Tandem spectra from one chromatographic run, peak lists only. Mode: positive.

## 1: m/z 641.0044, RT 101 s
m/z	height
160.996	7
203.063	7
219.031	5
281.068	5
325.156	5
341.116	6
360.260	5
426.120	5
452.956	6
503.035	5
510.115	6
528.073	6
539.998	6
541.013	5
542.981	5
592.258	6
602.025	100
603.018	12
603.077	9
617.973	6
637.970	10
641.012	10

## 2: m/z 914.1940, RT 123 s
m/z	height
136.082	5
189.046	5
227.115	5
291.071	5
291.116	6
291.161	12
292.130	5
293.104	5
293.173	100
294.175	8
295.192	14
298.066	5
331.224	5
354.131	6
451.995	6
468.877	6
572.085	6
606.574	5
644.009	30
764.721	5
780.081	5
844.013	5

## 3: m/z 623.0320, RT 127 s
m/z	height
269.937	4
289.944	7
291.939	4
329.958	5
331.954	12
351.960	9
353.956	4
373.964	5
393.971	25
395.966	4
413.976	16
415.972	15
455.988	20
457.982	7
475.993	24
477.989	41
478.986	5
540.006	100
541.008	11
558.016	34
559.020	4
623.032	96

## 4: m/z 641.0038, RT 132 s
m/z	height
268.936	7
311.005	6
325.094	6
327.100	6
334.949	7
344.140	6
371.061	6
381.042	7
391.041	6
508.113	6
511.213	6
515.000	6
523.065	6
538.028	6
540.019	9
540.978	7
582.011	17
583.012	6
601.960	7
602.020	100
603.018	30

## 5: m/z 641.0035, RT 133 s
m/z	height
111.095	6
245.080	6
272.085	7
285.151	6
316.182	6
322.072	7
397.159	6
397.250	6
440.132	6
455.076	6
457.069	6
522.731	6
536.105	8
538.019	6
540.008	11
602.021	100
603.014	17
603.963	6
617.947	6
619.988	6
622.017	7
641.001	25

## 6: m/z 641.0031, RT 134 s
m/z	height
274.910	5
307.169	6
327.111	9
385.942	4
402.127	5
402.990	5
418.965	5
456.998	7
481.997	4
495.989	5
532.210	5
537.991	5
539.930	4
540.012	11
558.015	10
562.015	5
563.223	4
579.268	5
581.982	5
582.024	4
602.022	100
603.026	21

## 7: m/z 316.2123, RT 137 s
m/z	height
102.097	100
115.039	11
119.089	7
123.100	8
123.122	38
142.054	6
157.038	7
159.115	16
161.022	9
163.079	6
165.046	6
175.119	10
184.173	8
187.102	6
190.057	8
191.104	9
192.070	7
203.150	7
251.139	7
260.151	6
271.991	6
316.212	41

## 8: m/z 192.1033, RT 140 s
m/z	height
105.072	4
107.055	3
107.077	16
108.086	6
116.969	3
122.064	2
129.029	3
133.063	2
134.066	19
135.055	5
146.098	2
149.082	13
150.095	57
151.102	3
155.094	3
169.052	3
173.092	4
174.096	7
175.098	3
181.072	9
192.104	100

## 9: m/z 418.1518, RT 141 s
m/z	height
147.083	12
159.082	20
171.119	28
173.139	14
175.079	24
177.092	16
189.092	13
189.129	20
199.112	38
201.126	13
203.072	75
217.121	29
221.081	100
222.083	15
227.110	19
235.046	13
235.134	12
245.116	49
249.096	18
263.130	21
277.091	27
313.107	15

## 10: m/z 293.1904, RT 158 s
m/z	height
95.031	4
102.097	28
121.104	6
123.124	20
124.125	4
128.111	7
129.112	4
136.068	4
145.053	25
171.124	5
180.074	7
181.089	4
183.102	4
185.131	4
189.133	5
202.109	100
203.114	13
247.134	4
259.091	4
275.095	4
284.200	4
291.153	4

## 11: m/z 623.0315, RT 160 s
m/z	height
287.947	4
289.944	8
291.938	5
331.954	11
351.961	8
353.957	5
373.962	4
393.971	20
395.968	4
413.976	14
415.973	14
455.987	21
457.982	6
475.993	23
477.990	40
478.987	5
540.007	99
541.011	13
558.017	37
559.020	4
623.032	100

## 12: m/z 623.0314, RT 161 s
m/z	height
269.938	4
287.947	4
289.945	7
291.938	4
331.954	12
333.948	5
351.958	8
353.953	5
373.965	5
393.970	23
395.967	5
413.976	16
415.972	14
455.987	20
457.983	6
475.993	24
477.988	39
478.988	5
540.006	100
541.008	12
558.016	33
623.032	100

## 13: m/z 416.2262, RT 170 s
m/z	height
99.051	3
102.095	7
109.080	2
115.027	3
115.043	3
123.120	7
136.081	3
145.050	6
159.067	29
159.118	3
173.128	3
187.105	3
191.095	3
201.125	4
202.109	14
203.111	4
215.146	2
216.125	100
217.126	5
242.137	8
249.139	2
416.224	8

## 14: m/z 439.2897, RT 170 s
m/z	height
116.076	9
120.088	3
129.071	3
131.088	3
143.077	3
149.065	3
164.036	3
191.041	2
195.069	3
199.179	11
203.008	2
213.125	100
214.130	16
215.129	2
217.081	3
255.177	3
267.059	3
296.122	2
333.102	3
353.166	3
424.215	3
437.204	3

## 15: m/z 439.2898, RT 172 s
m/z	height
99.099	3
111.089	3
116.076	8
123.049	4
151.077	3
164.039	4
183.152	4
186.124	5
199.183	9
200.145	4
203.090	4
213.125	100
214.126	14
215.146	4
223.093	4
259.102	3
327.122	3
419.197	3
419.254	3
422.200	4
437.200	4
437.233	5

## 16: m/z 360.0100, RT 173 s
m/z	height
109.072	19
120.086	11
141.106	14
143.116	10
145.107	18
146.125	14
156.121	14
159.115	11
165.096	13
175.116	12
183.089	11
183.118	19
187.117	14
201.124	100
212.092	12
228.139	14
229.118	20
246.153	10
263.144	36
264.147	14
319.120	10
340.043	12

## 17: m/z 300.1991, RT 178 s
m/z	height
99.049	10
102.096	57
120.087	9
123.121	22
132.106	9
143.120	100
145.053	16
145.101	14
159.067	12
171.121	10
189.127	18
193.142	10
201.130	14
202.109	88
203.111	10
203.144	11
216.123	71
217.127	9
221.084	10
245.183	10
249.154	9
265.152	9

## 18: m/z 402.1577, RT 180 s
m/z	height
104.113	14
109.072	11
131.090	9
155.089	11
159.082	10
165.094	8
171.153	10
175.114	9
181.102	17
199.151	9
201.161	100
202.166	35
203.072	9
203.141	9
208.064	13
215.078	9
216.090	9
217.123	13
221.077	10
245.114	15
247.130	14
260.072	13

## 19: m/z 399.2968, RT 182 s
m/z	height
104.112	22
133.975	13
147.123	6
171.158	8
175.075	8
180.106	10
183.153	10
197.135	8
201.160	100
202.164	12
207.097	6
208.061	8
215.173	7
217.120	6
223.148	9
229.093	9
229.158	12
287.161	6
299.163	10
343.153	8
379.175	7
397.209	10

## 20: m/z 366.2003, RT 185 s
m/z	height
120.085	17
145.052	15
157.104	9
159.120	15
169.101	8
173.099	12
173.131	70
174.135	10
175.073	8
190.050	13
201.087	9
202.106	14
208.062	100
211.150	9
215.111	7
236.052	8
255.173	14
259.130	9
259.169	12
279.030	8
306.173	8
319.146	9

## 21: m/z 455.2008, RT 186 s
m/z	height
101.029	3
105.075	7
119.038	4
120.083	14
129.110	3
130.070	6
132.084	72
133.088	5
178.089	100
179.094	9
181.095	4
201.123	3
228.137	4
245.164	7
250.107	4
278.105	20
279.104	7
291.169	5
292.169	3
296.114	80
297.116	10
351.126	3

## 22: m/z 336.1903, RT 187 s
m/z	height
107.093	10
109.106	11
120.084	15
132.087	21
133.084	11
135.121	8
143.123	30
145.106	12
161.131	8
167.094	8
173.135	7
175.145	11
178.054	100
178.089	29
183.114	7
192.101	16
199.115	7
227.140	10
229.159	7
242.091	7
275.079	9
317.196	8

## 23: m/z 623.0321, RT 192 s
m/z	height
287.947	4
289.943	7
290.927	4
331.953	12
333.948	4
351.960	8
353.954	5
373.963	4
393.970	25
395.966	5
413.976	15
415.971	15
455.986	21
457.983	7
475.992	22
477.988	40
478.989	6
540.005	100
541.009	13
558.015	33
559.017	4
623.031	99

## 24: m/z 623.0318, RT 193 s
m/z	height
269.937	4
287.948	4
289.943	7
311.948	4
331.954	12
333.948	5
351.960	8
353.956	6
373.964	4
393.970	22
395.966	4
413.976	14
415.971	13
455.987	20
457.986	6
475.993	21
477.989	38
478.988	5
540.005	99
541.009	12
558.016	35
623.032	100

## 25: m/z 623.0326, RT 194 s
m/z	height
287.947	4
289.942	6
291.939	4
329.958	5
331.953	13
333.949	4
351.959	10
353.954	5
373.963	4
393.970	23
413.976	16
415.971	14
455.986	21
457.982	7
475.993	23
477.989	37
478.985	5
540.005	100
541.009	12
558.016	36
559.021	4
623.032	98

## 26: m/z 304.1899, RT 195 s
m/z	height
159.086	2
202.112	3
271.155	3
286.179	100
287.182	20
304.190	19

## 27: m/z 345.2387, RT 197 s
m/z	height
114.132	100
120.084	11
121.103	11
133.105	10
175.115	13
183.114	9
187.117	12
199.104	9
203.073	17
217.132	10
227.138	9
233.166	37
243.143	12
255.138	13
261.160	15
263.138	9
267.095	10
271.179	12
283.137	12
283.175	17
288.202	29
305.158	10

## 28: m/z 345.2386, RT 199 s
m/z	height
114.106	10
114.133	100
120.085	39
135.121	8
159.082	9
167.111	7
175.120	28
183.098	7
185.105	9
205.124	10
209.130	7
233.167	32
234.170	9
239.149	12
261.160	8
261.183	7
271.176	9
281.156	7
283.141	8
283.177	8
288.205	18
299.159	9

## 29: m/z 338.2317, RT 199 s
m/z	height
100.118	100
114.132	15
120.084	51
125.064	8
133.104	8
158.096	9
173.133	14
175.121	52
185.105	22
187.150	8
201.157	9
233.164	30
234.116	31
234.170	18
243.178	8
257.154	12
261.161	24
262.160	7
271.180	14
276.166	8
288.203	29
309.096	9

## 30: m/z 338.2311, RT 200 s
m/z	height
100.118	100
101.120	12
105.074	4
114.094	8
120.085	39
142.089	9
158.106	3
173.133	3
175.120	28
183.121	4
185.104	15
227.176	5
228.169	4
233.166	56
234.167	5
244.132	3
247.185	5
261.160	12
271.178	12
275.167	4
288.206	19
289.208	6

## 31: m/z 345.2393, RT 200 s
m/z	height
109.069	3
114.132	100
120.085	13
147.115	4
156.113	4
173.133	10
175.121	24
185.107	13
197.087	6
210.163	4
213.092	4
213.165	4
219.152	5
223.092	5
229.153	4
233.166	23
234.170	6
261.160	21
265.190	4
271.180	7
288.207	12
330.186	4

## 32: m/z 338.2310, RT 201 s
m/z	height
100.118	100
101.122	7
114.096	11
116.079	3
120.085	36
121.089	5
142.091	6
148.075	2
158.094	5
175.121	44
176.120	3
185.105	24
227.177	6
233.166	52
234.170	7
239.150	4
247.179	6
261.160	16
262.165	4
271.176	14
288.204	29
289.207	5

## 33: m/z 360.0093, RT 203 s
m/z	height
100.116	33
114.132	100
123.085	10
136.080	9
137.082	9
142.132	9
145.100	7
147.082	7
185.105	12
187.149	29
188.155	14
213.063	7
216.126	12
225.067	7
239.100	7
249.161	7
271.121	7
281.154	12
285.186	11
299.163	8
305.164	8
325.171	10

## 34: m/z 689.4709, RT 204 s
m/z	height
114.132	93
115.135	10
175.120	13
185.102	11
210.149	4
239.152	3
261.196	14
262.197	3
271.183	4
288.203	6
289.192	27
290.195	4
329.149	2
357.219	2
402.273	49
403.275	14
404.279	2
515.359	26
516.360	9
517.361	2
672.448	3
689.470	100

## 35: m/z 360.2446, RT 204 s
m/z	height
100.115	40
114.133	100
136.077	29
159.074	14
175.119	24
185.104	22
187.142	23
195.083	9
199.184	15
202.107	10
213.124	13
213.164	13
216.122	14
217.122	13
249.155	14
281.146	11
297.148	17
299.168	20
302.221	9
313.141	14
343.115	10
358.205	9

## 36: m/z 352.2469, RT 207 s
m/z	height
100.118	41
114.132	100
115.134	6
120.085	10
157.104	6
159.120	5
175.121	25
185.105	10
201.166	4
227.144	7
227.188	5
233.166	31
234.169	6
245.153	9
261.158	8
263.157	5
271.165	6
273.150	5
285.195	9
291.160	13
302.219	6
317.175	8

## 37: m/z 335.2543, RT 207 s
m/z	height
100.118	41
114.131	100
133.105	9
161.097	9
165.089	10
169.104	9
173.132	19
175.122	18
185.112	27
191.139	10
199.182	25
227.178	9
241.195	10
243.138	9
243.175	13
255.132	10
269.156	9
285.193	10
299.166	10
301.189	11
302.222	12
333.153	15

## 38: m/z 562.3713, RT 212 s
m/z	height
100.118	100
101.121	11
114.133	52
120.083	33
128.113	11
158.095	12
175.081	10
175.122	29
185.106	32
187.146	9
208.074	9
221.081	10
223.181	11
233.167	37
234.109	10
234.167	16
261.155	25
302.221	20
388.261	49
389.263	14
560.245	11
562.369	76

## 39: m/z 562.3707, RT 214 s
m/z	height
100.119	54
114.133	49
115.140	8
120.084	12
122.052	10
129.112	8
175.118	39
185.107	11
203.100	11
204.066	9
233.164	46
234.108	18
253.172	9
261.165	13
266.059	8
302.221	10
388.255	73
389.144	8
389.258	21
404.138	9
472.164	11
562.372	100

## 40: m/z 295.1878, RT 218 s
m/z	height
119.088	6
123.049	7
131.084	6
145.058	12
147.091	6
157.105	9
159.120	9
161.135	14
171.117	8
173.135	7
185.132	16
187.114	7
189.127	10
193.091	6
202.109	5
203.144	11
207.135	7
231.138	12
235.144	6
273.040	11
277.136	5
295.191	100

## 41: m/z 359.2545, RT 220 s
m/z	height
100.118	35
114.133	23
120.085	21
121.089	2
128.111	4
128.147	100
129.150	12
156.104	3
158.093	3
174.090	3
175.121	26
185.104	14
216.136	3
233.165	22
234.168	7
241.194	2
261.160	7
285.192	6
302.217	12
303.219	4

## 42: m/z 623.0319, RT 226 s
m/z	height
269.939	5
287.947	5
289.943	8
290.927	5
331.953	13
333.948	4
351.960	9
353.954	6
373.963	5
393.970	24
395.966	5
413.976	14
415.971	14
455.986	21
457.983	7
475.993	23
477.988	39
478.986	5
540.005	100
541.009	12
558.016	34
623.031	94

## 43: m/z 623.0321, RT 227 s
m/z	height
269.936	5
287.948	4
289.942	6
290.927	4
291.939	4
331.953	11
351.959	8
353.956	5
373.962	4
393.970	23
395.967	4
413.976	15
415.971	14
455.987	21
457.984	6
475.993	21
477.988	37
478.988	5
540.005	100
541.007	11
558.016	32
623.032	95

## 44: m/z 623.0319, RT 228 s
m/z	height
269.936	5
287.948	5
289.944	7
291.939	4
329.957	4
331.954	13
351.959	10
353.957	5
393.970	21
395.965	4
413.976	14
415.972	15
455.986	19
457.982	6
475.993	24
477.989	39
478.988	5
540.006	100
541.008	12
558.017	32
559.018	5
623.033	94

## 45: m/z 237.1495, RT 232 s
m/z	height
95.090	8
107.017	9
107.091	11
119.090	11
121.033	31
121.071	8
121.105	8
125.028	62
131.090	9
135.048	8
135.083	19
139.043	100
140.045	9
143.090	8
149.063	8
149.136	7
153.058	55
163.078	13
167.038	12
167.075	7
191.071	9
219.065	30

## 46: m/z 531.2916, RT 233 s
m/z	height
114.133	10
123.085	6
147.090	5
155.112	6
181.089	8
188.039	8
201.103	6
205.128	5
206.992	6
209.117	6
259.132	8
277.139	100
277.176	52
278.146	24
278.185	12
279.161	7
309.133	5
349.092	5
351.086	6
371.194	5
375.185	6
393.141	5

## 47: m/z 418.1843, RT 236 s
m/z	height
143.051	6
195.115	3
203.108	2
223.152	4
232.062	9
251.143	14
252.151	3
279.145	3
297.147	100
298.151	17
308.160	3
309.171	2
325.141	4
354.168	26
355.171	5
372.179	12
373.184	5
400.173	4
401.184	2

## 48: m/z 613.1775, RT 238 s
m/z	height
120.048	39
121.050	11
130.053	11
136.043	100
137.046	11
138.056	17
164.038	41
182.045	35
185.071	21
186.056	36
187.057	11
203.083	19
204.065	28
204.088	8
210.041	18
249.092	19
250.098	6
283.074	10
303.118	21
311.070	9
329.079	11
335.144	17

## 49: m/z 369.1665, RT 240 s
m/z	height
99.051	10
114.131	16
135.124	15
143.088	21
159.122	10
171.119	12
173.136	12
181.122	9
183.085	10
183.117	10
189.134	11
191.078	10
199.114	11
201.129	12
205.121	13
221.160	11
243.171	10
269.189	17
285.186	10
287.199	14
294.244	11
369.165	100

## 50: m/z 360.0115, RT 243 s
m/z	height
114.134	38
120.086	27
128.145	25
159.123	25
179.074	24
185.095	31
197.130	30
202.113	31
203.110	100
215.109	21
225.119	33
237.125	38
261.170	28
264.063	21
270.155	21
277.168	31
297.220	21
301.101	25
301.174	24
303.164	22
324.217	24
332.176	37

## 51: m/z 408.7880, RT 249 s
m/z	height
100.118	35
107.082	4
114.133	100
115.134	10
120.087	10
156.107	5
159.080	5
175.126	4
185.101	7
212.127	4
219.102	4
221.078	4
233.162	18
239.179	4
270.195	5
288.206	7
298.193	7
302.220	4
315.193	4
345.239	4
388.256	19
407.203	10

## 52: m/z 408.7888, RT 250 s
m/z	height
100.118	39
114.132	100
115.136	5
120.085	11
121.086	4
128.146	5
145.106	4
175.115	7
182.111	4
185.104	6
233.163	21
253.173	4
261.159	5
288.199	12
289.195	4
293.104	4
298.187	5
302.219	4
311.114	14
388.259	27
389.263	6
407.205	5

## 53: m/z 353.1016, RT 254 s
m/z	height
114.134	6
131.090	6
145.104	6
147.116	5
157.103	6
185.133	11
186.138	6
195.083	7
197.136	5
199.152	9
211.150	6
223.076	45
224.077	9
227.147	6
251.070	25
251.180	7
252.074	6
269.190	12
279.065	100
280.069	16
287.200	10
351.217	5

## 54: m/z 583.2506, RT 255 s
m/z	height
131.095	5
167.063	4
201.070	5
217.125	6
251.129	4
252.124	4
273.104	7
274.113	7
293.108	5
303.122	100
304.121	27
305.129	5
315.010	4
320.135	6
321.126	6
354.144	4
365.059	4
371.962	6
393.971	5
405.145	5
493.261	4
558.022	20

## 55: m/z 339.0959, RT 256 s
m/z	height
145.101	21
147.116	23
159.083	27
171.123	18
173.135	32
175.077	27
175.112	20
177.097	20
189.127	22
199.110	24
203.075	31
204.071	19
217.121	25
221.083	100
227.105	15
245.113	32
259.139	15
293.103	18
303.116	26
311.115	24
312.116	16
339.097	39

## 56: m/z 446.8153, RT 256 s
m/z	height
104.111	13
169.134	7
171.152	30
183.151	50
184.157	9
197.129	16
199.147	32
201.161	95
211.146	100
212.150	14
213.162	9
215.181	12
227.142	7
284.200	12
296.203	10
310.210	21
324.228	89
325.233	16
355.108	7
395.268	7
409.279	30
413.304	5

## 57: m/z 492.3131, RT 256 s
m/z	height
100.117	31
114.132	100
115.137	8
140.072	7
173.136	7
175.120	13
185.103	7
189.124	7
203.072	17
217.121	11
221.083	38
233.166	10
245.114	9
261.160	7
263.132	12
293.113	8
311.116	21
337.094	9
355.106	24
373.124	13
388.258	18
389.258	8

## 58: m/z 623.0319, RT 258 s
m/z	height
269.937	5
287.947	4
289.944	6
291.941	4
329.958	5
331.953	13
333.949	5
351.959	9
353.956	4
373.965	4
393.970	22
413.976	15
415.972	13
455.987	19
457.984	7
475.992	24
477.989	38
540.006	100
541.008	12
558.017	34
559.020	5
623.032	96

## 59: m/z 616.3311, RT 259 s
m/z	height
95.095	5
132.110	4
145.108	5
172.119	4
175.074	5
193.090	4
201.126	5
210.106	4
252.167	4
275.126	7
289.211	5
309.170	5
335.117	4
345.138	4
345.168	6
360.202	7
363.181	4
374.241	4
415.980	5
451.225	5
540.001	8
616.334	100

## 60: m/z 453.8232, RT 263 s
m/z	height
104.113	13
149.097	8
183.151	69
184.154	20
185.168	29
197.128	8
199.148	13
201.161	84
202.166	26
211.144	100
212.150	23
213.158	45
214.166	11
215.177	31
248.051	9
280.198	10
298.219	10
310.210	20
324.224	67
325.236	8
409.279	13
423.290	7

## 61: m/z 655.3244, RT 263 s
m/z	height
105.078	9
147.051	23
147.122	10
189.096	9
205.115	10
246.133	8
251.113	8
261.111	9
303.049	56
304.053	11
305.055	10
317.130	12
317.177	23
333.150	9
339.156	100
340.154	10
354.106	9
470.219	8
622.036	15
652.301	38
653.312	33
653.360	10

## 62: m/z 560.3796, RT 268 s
m/z	height
104.112	14
183.149	13
201.161	100
202.161	9
203.074	9
211.145	40
212.147	9
214.119	84
215.122	13
215.176	13
217.121	6
221.079	13
234.111	7
245.118	11
324.227	31
327.201	42
328.211	20
398.270	11
409.279	12
426.268	40
427.270	12
511.323	38

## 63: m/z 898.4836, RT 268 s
m/z	height
107.054	13
211.150	10
270.163	53
271.165	13
277.172	19
298.152	75
302.151	85
303.150	13
411.237	100
412.236	26
413.242	11
415.219	13
441.191	29
486.209	23
586.325	10
622.026	16
712.380	91
713.381	41
714.395	15
757.406	30
758.409	11
870.492	20

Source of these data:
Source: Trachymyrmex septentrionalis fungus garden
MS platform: maXis
Run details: extract: dichloromethane:methanol 2:1; material: fungus garden; treatment: Trichoderma sp. JKS1884; time: day 4
Title: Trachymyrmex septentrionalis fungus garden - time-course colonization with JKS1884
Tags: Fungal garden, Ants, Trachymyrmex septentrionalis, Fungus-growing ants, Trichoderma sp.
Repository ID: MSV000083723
